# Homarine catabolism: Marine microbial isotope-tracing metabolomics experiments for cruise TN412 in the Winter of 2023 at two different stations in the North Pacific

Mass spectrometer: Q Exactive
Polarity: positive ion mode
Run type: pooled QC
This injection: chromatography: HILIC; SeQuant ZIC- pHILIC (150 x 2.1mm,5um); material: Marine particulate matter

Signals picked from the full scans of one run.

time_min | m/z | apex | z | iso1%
15.06 | 707.998 | 1.2e6 | 1 | 18
15.06 | 465.926 | 8.3e5 | 1 | 18
15.06 | 137.983 | 6.5e5 | - | -
15.06 | 822.992 | 5.7e5 | 1 | 33
15.06 | 366.910 | 4.4e5 | - | -
15.06 | 350.932 | 3.7e5 | - | -
15.06 | 481.904 | 3.4e5 | - | -
15.06 | 580.920 | 3.3e5 | 1 | 18
15.07 | 202.997 | 1.2e6 | 1 | 12
15.09 | 292.942 | 5.2e5 | - | -
15.10 | 391.959 | 4.2e5 | - | -
15.13 | 250.988 | 7.3e6 | - | -
15.13 | 276.965 | 5.8e5 | - | -
15.13 | 94.046 | 4.5e5 | - | -
15.13 | 221.008 | 3.8e5 | - | -
15.18 | 260.001 | 4.8e5 | - | -
15.20 | 92.037 | 3.3e5 | - | -
15.23 | 268.015 | 4.5e5 | - | -
15.28 | 142.939 | 6.8e5 | - | -
15.28 | 164.921 | 3.4e5 | - | -
15.29 | 92.037 | 3.4e5 | - | -
15.42 | 276.196 | 4.9e5 | - | -
15.45 | 92.037 | 3.3e5 | - | -
15.53 | 75.056 | 3.2e5 | - | -
15.55 | 296.046 | 5.7e5 | - | -
15.58 | 62.061 | 3.5e5 | - | -
15.87 | 367.094 | 6.7e5 | - | -
15.87 | 104.071 | 4.1e5 | - | -
15.90 | 61.040 | 3.8e5 | - | -
16.42 | 164.067 | 1.6e6 | - | -
16.42 | 139.018 | 1.5e6 | - | -
16.46 | 128.954 | 3.5e5 | - | -
16.52 | 75.056 | 3.3e5 | - | -
16.55 | 61.040 | 3.6e5 | - | -
16.88 | 75.056 | 3.4e5 | - | -
17.36 | 75.056 | 3.3e5 | - | -
17.90 | 128.954 | 7.8e5 | - | -
17.90 | 104.071 | 3.7e5 | - | -
17.96 | 61.040 | 4.8e5 | - | -
18.41 | 83.061 | 4.4e5 | - | -
18.43 | 75.056 | 3.7e5 | - | -
18.63 | 75.056 | 3.4e5 | - | -
18.68 | 83.061 | 4.1e5 | - | -
18.77 | 118.087 | 4.0e5 | - | -
18.88 | 75.056 | 3.7e5 | - | -
19.04 | 94.046 | 3.5e5 | - | -
19.10 | 257.933 | 1.4e6 | - | -
19.16 | 118.087 | 3.5e5 | - | -
19.30 | 104.071 | 3.4e5 | - | -
19.43 | 175.119 | 1.8e6 | 1 | 7
19.49 | 75.056 | 3.2e5 | - | -
19.51 | 104.071 | 3.3e5 | - | -
19.60 | 118.087 | 3.5e5 | - | -
19.93 | 118.087 | 3.3e5 | - | -
20.18 | 104.071 | 3.2e5 | - | -
20.40 | 112.062 | 3.8e5 | - | -
20.41 | 118.065 | 2.1e6 | 1 | 9
20.46 | 367.094 | 4.2e5 | - | -
20.46 | 118.087 | 3.4e5 | - | -
20.58 | 118.087 | 3.6e5 | - | -
20.58 | 95.050 | 3.2e5 | - | -
21.71 | 118.087 | 3.3e5 | - | -
22.06 | 75.056 | 4.1e5 | - | -
22.56 | 114.092 | 5.8e5 | - | -
22.65 | 95.050 | 3.3e5 | - | -
22.74 | 118.087 | 3.3e5 | - | -
22.79 | 95.050 | 3.7e5 | - | -
22.85 | 118.087 | 3.4e5 | - | -
22.90 | 118.087 | 3.7e5 | - | -
22.91 | 95.050 | 3.7e5 | - | -
23.01 | 95.050 | 4.1e5 | - | -
23.23 | 123.041 | 4.5e6 | 1 | 13
23.23 | 141.051 | 1.3e6 | 1 | 13
23.26 | 155.982 | 3.3e5 | - | -
23.48 | 128.954 | 4.5e5 | - | -
23.66 | 75.056 | 3.4e5 | - | -
23.84 | 85.077 | 8.4e5 | - | -
23.93 | 82.538 | 3.5e5 | - | -
24.04 | 97.992 | 2.3e6 | - | -
24.07 | 100.025 | 1.5e6 | 1 | 14
24.07 | 82.014 | 1.0e6 | 1 | 3
24.07 | 82.538 | 3.7e5 | - | -
24.08 | 75.056 | 5.0e5 | - | -
24.22 | 98.072 | 5.7e5 | - | -
24.28 | 95.050 | 1.1e6 | - | -
24.38 | 125.038 | 4.2e5 | - | -
24.42 | 231.116 | 2.8e6 | - | -
24.42 | 85.077 | 1.9e6 | - | -
24.42 | 103.087 | 9.5e5 | 1 | 5
24.42 | 119.082 | 8.0e5 | - | -
24.42 | 87.092 | 4.5e5 | - | -
24.42 | 126.103 | 3.3e5 | - | -
24.45 | 141.000 | 1.0e6 | - | -
24.45 | 120.973 | 5.2e5 | - | -
24.48 | 122.007 | 6.9e5 | 1 | 3
24.50 | 215.093 | 3.4e6 | - | -
24.50 | 158.027 | 2.4e6 | - | -
24.50 | 96.958 | 6.5e5 | - | -
24.51 | 74.061 | 2.0e6 | 1 | 3
24.51 | 75.056 | 8.0e5 | - | -
24.51 | 101.071 | 5.7e5 | - | -
24.53 | 61.040 | 8.5e5 | - | -
24.55 | 214.090 | 3.1e7 | - | -
24.55 | 120.973 | 8.0e5 | 1 | 14
24.56 | 186.944 | 1.6e6 | 1 | 13
24.56 | 162.929 | 9.6e5 | - | -
24.59 | 130.958 | 9.3e5 | - | -
24.61 | 202.922 | 1.3e6 | - | -
24.61 | 292.908 | 1.1e6 | - | -
24.61 | 226.937 | 1.0e6 | - | -
24.61 | 268.893 | 8.7e5 | - | -
24.62 | 216.085 | 1.4e6 | - | -
24.62 | 358.880 | 7.4e5 | - | -
24.62 | 308.886 | 4.2e5 | - | -
24.67 | 82.538 | 5.3e5 | - | -
24.68 | 464.844 | 3.9e5 | - | -
24.76 | 129.031 | 3.4e5 | - | -
24.78 | 74.061 | 2.6e6 | - | -
24.78 | 85.077 | 1.9e6 | - | -
24.78 | 60.045 | 1.3e6 | - | -
24.78 | 101.071 | 7.7e5 | - | -
24.78 | 103.087 | 7.2e5 | - | -
24.90 | 129.957 | 3.0e6 | - | -
24.90 | 60.045 | 1.2e6 | - | -
24.91 | 716.830 | 7.7e6 | - | -
24.91 | 770.313 | 6.9e5 | - | -
24.93 | 236.072 | 4.0e6 | - | -
24.93 | 590.857 | 3.5e6 | - | -
24.93 | 592.829 | 3.4e6 | - | -
24.93 | 705.839 | 2.3e6 | - | -
24.93 | 602.849 | 4.2e5 | - | -
24.94 | 128.954 | 2.6e8 | - | -
24.94 | 234.918 | 6.8e7 | - | -
24.94 | 274.910 | 5.3e7 | - | -
24.94 | 168.946 | 3.2e7 | - | -
24.94 | 62.982 | 2.9e7 | - | -
24.94 | 340.882 | 2.4e7 | - | -
24.94 | 380.875 | 1.5e7 | - | -
24.94 | 318.900 | 1.4e7 | - | -
24.94 | 446.846 | 1.1e7 | - | -
24.94 | 296.918 | 1.1e7 | - | -
24.94 | 632.848 | 9.2e6 | - | -
24.94 | 402.882 | 9.0e6 | - | -
24.94 | 548.865 | 8.7e6 | - | -
24.94 | 424.864 | 8.1e6 | - | -
24.94 | 486.865 | 7.7e6 | - | -
24.94 | 464.883 | 7.6e6 | - | -
24.94 | 526.884 | 7.5e6 | - | -
24.94 | 380.900 | 7.1e6 | - | -
24.94 | 570.847 | 6.7e6 | - | -
24.94 | 654.830 | 5.0e6 | - | -
24.94 | 552.811 | 5.0e6 | - | -
24.94 | 252.928 | 4.1e6 | - | -
24.94 | 610.866 | 4.0e6 | - | -
24.94 | 738.812 | 3.2e6 | - | -
24.94 | 643.839 | 3.0e6 | - | -
24.94 | 884.795 | 2.1e6 | - | -
24.94 | 358.893 | 2.1e6 | - | -
24.94 | 398.885 | 4.6e5 | - | -
